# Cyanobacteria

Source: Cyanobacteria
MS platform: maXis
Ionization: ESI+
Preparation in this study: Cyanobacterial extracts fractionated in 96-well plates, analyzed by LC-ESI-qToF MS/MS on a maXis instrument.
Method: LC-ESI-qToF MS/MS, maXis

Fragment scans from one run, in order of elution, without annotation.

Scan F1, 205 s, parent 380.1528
91.0545 | 290 / 112.9872 | 240 / 119.0826 | 240 / 139.0341 | 260 / 155.0831 | 340 / 177.9875 | 255 / 183.0613 | 260 / 185.1369 | 280 / 187.1517 | 260 / 192.0958 | 260 / 196.0634 | 275 / 199.1494 | 260 / 240.0614 | 385 / 253.0406 | 260 / 259.0835 | 320 / 277.1866 | 245 / 320.1106 | 290 / 321.0944 | 330 / 322.1116 | 360 / 362.1267 | 999 / 364.1257 | 519 / 378.1378 | 335

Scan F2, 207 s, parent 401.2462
105.0672 | 342 / 182.1136 | 342 / 197.1365 | 346 / 203.1861 | 315 / 322.0923 | 284 / 325.0831 | 515 / 325.1176 | 302 / 326.0958 | 368 / 341.2080 | 333 / 343.2271 | 400 / 348.1462 | 315 / 350.1459 | 311 / 358.0482 | 364 / 366.1430 | 333 / 384.0773 | 284 / 384.1263 | 999 / 385.1247 | 439 / 386.1236 | 701 / 399.0862 | 351 / 399.1263 | 386 / 399.2231 | 453 / 399.3072 | 413

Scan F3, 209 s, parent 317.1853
105.0753 | 95 / 111.0410 | 105 / 118.9865 | 126 / 120.0199 | 97 / 123.0434 | 91 / 131.0813 | 95 / 135.0895 | 93 / 135.1150 | 103 / 162.9723 | 999 / 180.9831 | 236 / 197.9773 | 99 / 200.0438 | 97 / 211.1468 | 112 / 219.1394 | 95 / 224.1201 | 97 / 236.0989 | 95 / 240.9857 | 569 / 241.9849 | 95 / 262.1411 | 107 / 290.2063 | 95 / 315.2247 | 188 / 317.1815 | 185

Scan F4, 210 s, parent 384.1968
107.0527 | 354 / 136.9709 | 328 / 156.0365 | 322 / 156.1010 | 402 / 196.0859 | 386 / 207.1144 | 322 / 220.0908 | 512 / 230.9588 | 444 / 244.9386 | 343 / 248.9732 | 412 / 287.0914 | 349 / 289.0973 | 592 / 290.0888 | 412 / 291.0816 | 354 / 306.1304 | 407 / 308.9063 | 438 / 308.9732 | 999 / 348.0915 | 497 / 349.0927 | 349 / 381.2133 | 454 / 381.2590 | 343 / 382.2029 | 417

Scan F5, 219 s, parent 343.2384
105.0733 | 495 / 123.0412 | 479 / 123.0787 | 429 / 141.0741 | 421 / 149.1384 | 429 / 167.0670 | 421 / 179.0302 | 479 / 183.0444 | 446 / 201.1263 | 437 / 211.0196 | 503 / 227.1876 | 677 / 250.0266 | 437 / 259.0601 | 454 / 260.0894 | 429 / 264.0977 | 413 / 266.0159 | 454 / 272.0781 | 413 / 285.0615 | 454 / 285.1934 | 413 / 287.1045 | 429 / 301.0956 | 470 / 341.2049 | 999

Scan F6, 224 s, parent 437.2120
108.0930 | 439 / 154.0397 | 999 / 196.0690 | 490 / 198.0471 | 452 / 210.0797 | 465 / 229.1143 | 414 / 269.1442 | 420 / 289.1389 | 490 / 329.0245 | 744 / 341.1864 | 598 / 357.1953 | 426 / 359.2224 | 840 / 384.0238 | 458 / 390.0629 | 426 / 390.0764 | 496 / 400.0807 | 433 / 419.2258 | 503 / 420.0095 | 465 / 420.0792 | 744 / 422.0918 | 585 / 434.0865 | 446 / 434.0992 | 553

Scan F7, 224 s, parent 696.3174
120.0852 | 361 / 250.0986 | 409 / 314.2448 | 354 / 321.1395 | 375 / 332.2164 | 395 / 355.1595 | 368 / 357.1615 | 361 / 359.2241 | 430 / 361.2354 | 999 / 362.2430 | 500 / 377.1969 | 500 / 450.1887 | 388 / 477.1823 | 368 / 537.2316 | 423 / 540.2102 | 402 / 576.2348 | 486 / 601.2323 | 513 / 652.2608 | 617 / 671.3392 | 382 / 678.2680 | 645 / 679.2943 | 506 / 680.2485 | 416

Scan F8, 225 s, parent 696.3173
167.0824 | 327 / 302.1725 | 331 / 321.1438 | 375 / 361.2346 | 838 / 384.1068 | 307 / 422.1876 | 322 / 437.1910 | 668 / 540.2097 | 609 / 553.2222 | 317 / 581.2308 | 336 / 597.2302 | 341 / 599.2354 | 907 / 600.2573 | 366 / 634.2480 | 395 / 656.2158 | 385 / 660.3092 | 307 / 678.2848 | 999 / 679.2769 | 643 / 680.2787 | 468 / 681.2652 | 312 / 693.2847 | 336 / 694.2740 | 405

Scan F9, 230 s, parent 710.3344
200.1480 | 244 / 218.9480 | 268 / 231.1323 | 248 / 249.0851 | 458 / 256.0799 | 273 / 261.1465 | 248 / 331.1885 | 268 / 339.1586 | 322 / 343.2220 | 248 / 345.2332 | 268 / 437.1924 | 862 / 438.1952 | 356 / 553.2196 | 312 / 554.2224 | 292 / 613.2379 | 546 / 656.3201 | 468 / 664.5812 | 283 / 666.2784 | 429 / 675.3380 | 278 / 676.1860 | 263 / 692.2866 | 999 / 708.2854 | 258

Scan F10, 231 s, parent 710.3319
219.0379 | 413 / 259.8999 | 518 / 277.0457 | 458 / 321.0668 | 466 / 457.0740 | 466 / 464.1105 | 601 / 495.0717 | 428 / 511.0842 | 503 / 552.1259 | 421 / 554.1043 | 781 / 595.1028 | 496 / 613.1070 | 511 / 614.0908 | 608 / 649.1162 | 639 / 653.1108 | 428 / 654.0817 | 451 / 666.1134 | 999 / 668.1212 | 601 / 676.1408 | 526 / 678.1069 | 473 / 692.1221 | 564 / 693.1408 | 443

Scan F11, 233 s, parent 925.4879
133.9107 | 116 / 172.0570 | 107 / 179.0269 | 150 / 223.0413 | 112 / 224.0460 | 128 / 240.0501 | 112 / 288.8581 | 119 / 299.0457 | 121 / 361.0986 | 132 / 428.0397 | 116 / 759.1532 | 107 / 769.7835 | 119 / 789.8135 | 141 / 792.1841 | 121 / 800.2195 | 134 / 808.1941 | 107 / 809.2045 | 184 / 921.7926 | 999 / 922.2309 | 708 / 922.8057 | 493 / 923.2361 | 475 / 923.8030 | 146

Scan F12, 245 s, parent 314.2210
102.0912 | 505 / 110.0513 | 634 / 135.0758 | 559 / 139.0719 | 494 / 145.1023 | 795 / 154.0837 | 591 / 163.0984 | 612 / 175.0159 | 526 / 176.9883 | 526 / 197.0796 | 559 / 211.0891 | 494 / 216.0804 | 516 / 226.1139 | 655 / 233.1289 | 505 / 237.1445 | 773 / 240.1099 | 612 / 247.0052 | 505 / 248.1075 | 505 / 285.1868 | 505 / 297.1366 | 526 / 299.1955 | 795 / 312.2569 | 999
